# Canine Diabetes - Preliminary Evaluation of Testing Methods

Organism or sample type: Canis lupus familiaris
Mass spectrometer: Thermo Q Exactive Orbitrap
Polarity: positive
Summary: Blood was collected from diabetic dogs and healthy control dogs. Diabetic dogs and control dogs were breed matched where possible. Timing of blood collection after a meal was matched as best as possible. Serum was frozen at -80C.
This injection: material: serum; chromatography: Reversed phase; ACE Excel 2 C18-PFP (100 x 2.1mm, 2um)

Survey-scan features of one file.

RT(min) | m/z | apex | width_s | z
0.71 | 318.9687 | 3.6e6 | 1 | -
0.71 | 164.0291 | 2.8e6 | 1 | -
0.71 | 320.9658 | 2.5e6 | 1 | -
0.71 | 190.1629 | 2.4e6 | 2 | 1
0.71 | 248.9981 | 1.4e6 | 1 | -
0.71 | 203.0520 | 2.7e8 | 2 | 1
0.71 | 148.0035 | 1.3e7 | 2 | 1
0.71 | 191.0398 | 9.9e6 | 1 | 1
0.71 | 83.0603 | 2.0e6 | 1 | -
0.71 | 350.0482 | 1.5e6 | 1 | -
0.72 | 126.0218 | 2.1e7 | 2 | 1
0.72 | 189.1593 | 2.4e7 | 2 | -
0.72 | 192.0738 | 1.6e7 | 1 | 1
0.72 | 383.1148 | 9.7e6 | 2 | 1
0.72 | 114.0605 | 2.7e6 | 1 | -
0.73 | 147.0761 | 2.0e8 | 2 | 1
0.73 | 169.0580 | 1.6e8 | 2 | 1
0.73 | 170.0919 | 8.2e7 | 2 | 1
0.73 | 130.0497 | 4.2e7 | 3 | 1
0.73 | 90.0549 | 2.2e7 | 2 | 1
0.73 | 249.0950 | 9.8e6 | 2 | 1
0.73 | 151.0474 | 8.3e6 | 2 | 1
0.73 | 185.0319 | 8.2e6 | 2 | 1
0.73 | 152.0315 | 7.3e6 | 2 | 1
0.73 | 198.0966 | 5.9e6 | 4 | -
0.73 | 325.1119 | 4.2e6 | 2 | 1
0.73 | 270.1174 | 2.6e6 | 2 | 1
0.73 | 83.0603 | 2.0e6 | 16 | -
0.73 | 124.0868 | 1.8e6 | 2 | -
0.73 | 84.0441 | 1.4e6 | 2 | -
0.73 | 120.0654 | 5.4e7 | 2 | 1
0.73 | 227.1131 | 1.9e7 | 2 | 1
0.73 | 145.0494 | 6.3e6 | 2 | 1
0.73 | 132.0653 | 5.8e6 | 2 | 1
0.73 | 127.0388 | 5.1e6 | 2 | 1
0.73 | 85.0283 | 4.2e6 | 2 | 1
0.73 | 102.0548 | 3.6e6 | 2 | 1
0.73 | 74.0600 | 1.7e6 | 3 | 1
0.73 | 315.1265 | 1.7e6 | 2 | 1
0.73 | 97.0283 | 3.2e6 | 2 | 1
0.73 | 163.0597 | 2.0e6 | 2 | 1
0.73 | 157.1696 | 4.2e6 | 2 | 1
0.73 | 180.0862 | 1.7e6 | 4 | -
0.73 | 144.0653 | 1.7e6 | 2 | 1
0.74 | 174.0190 | 1.6e6 | 2 | -
0.74 | 391.1007 | 3.2e6 | 2 | 1
0.74 | 223.0918 | 2.7e6 | 2 | 1
0.75 | 280.0911 | 2.9e7 | 2 | 1
0.75 | 241.1025 | 2.6e6 | 2 | 1
0.75 | 258.1092 | 2.3e7 | 2 | 1
0.75 | 241.1286 | 1.6e7 | 1 | 1
0.75 | 148.0424 | 4.3e6 | 1 | 1
0.76 | 121.0717 | 7.5e7 | 2 | 1
0.76 | 188.0347 | 2.5e7 | 1 | 1
0.76 | 120.0765 | 6.2e6 | 3 | -
0.76 | 198.1231 | 5.0e6 | 1 | 1
0.76 | 189.1341 | 4.3e6 | 2 | 1
0.76 | 204.0085 | 1.5e6 | 2 | 1
0.76 | 150.1121 | 1.5e6 | 1 | 1
0.76 | 198.0845 | 1.5e7 | 2 | 1
0.76 | 148.0601 | 9.9e6 | 2 | 1
0.76 | 191.1384 | 4.0e6 | 1 | 1
0.76 | 120.1018 | 1.8e6 | 2 | -
0.77 | 214.0582 | 1.4e6 | 2 | 1
0.77 | 140.0679 | 8.4e6 | 1 | 1
0.77 | 308.2170 | 1.7e6 | 1 | 1
0.77 | 306.2126 | 1.4e6 | 1 | 1
0.78 | 176.1025 | 6.9e7 | 2 | 1
0.78 | 166.0529 | 6.8e7 | 2 | 1
0.78 | 159.0760 | 1.3e7 | 2 | 1
0.78 | 257.1463 | 1.2e7 | 1 | 1
0.78 | 93.0546 | 2.3e6 | 2 | 1
0.79 | 235.1645 | 2.4e7 | 2 | 1
0.79 | 115.0364 | 2.1e6 | 2 | -
0.79 | 100.0504 | 2.6e6 | 2 | 1
0.80 | 118.0860 | 5.3e8 | 2 | 1
0.80 | 159.0509 | 3.3e7 | 2 | 1
0.80 | 181.0325 | 8.5e6 | 2 | 1
0.80 | 116.0456 | 6.1e6 | 2 | 1
0.81 | 119.0832 | 1.8e6 | 2 | -
0.81 | 104.0706 | 3.8e7 | 2 | 1
0.82 | 104.1068 | 1.2e8 | 2 | 1
0.82 | 221.1853 | 4.5e7 | 3 | 1
0.82 | 263.0703 | 2.3e6 | 1 | 2
0.82 | 187.0571 | 1.7e7 | 2 | 1
0.82 | 99.0440 | 1.9e6 | 3 | -
0.82 | 129.0543 | 1.3e7 | 2 | 1
0.82 | 182.1018 | 6.5e6 | 3 | 1
0.83 | 184.0488 | 4.3e6 | 2 | 2
0.83 | 266.0825 | 3.4e6 | 2 | 2
0.83 | 165.0753 | 2.9e6 | 3 | 1
0.83 | 131.5333 | 4.9e6 | 3 | -
0.83 | 182.0477 | 3.9e6 | 2 | 1
0.83 | 143.0412 | 3.3e6 | 3 | -
0.83 | 134.0808 | 2.8e6 | 4 | -
0.83 | 140.5384 | 1.8e6 | 2 | -
0.83 | 249.0273 | 1.5e6 | 3 | -
0.84 | 191.1496 | 1.6e6 | 2 | 1
0.85 | 116.0704 | 6.6e8 | 2 | 1
0.85 | 138.0522 | 8.6e6 | 2 | 1
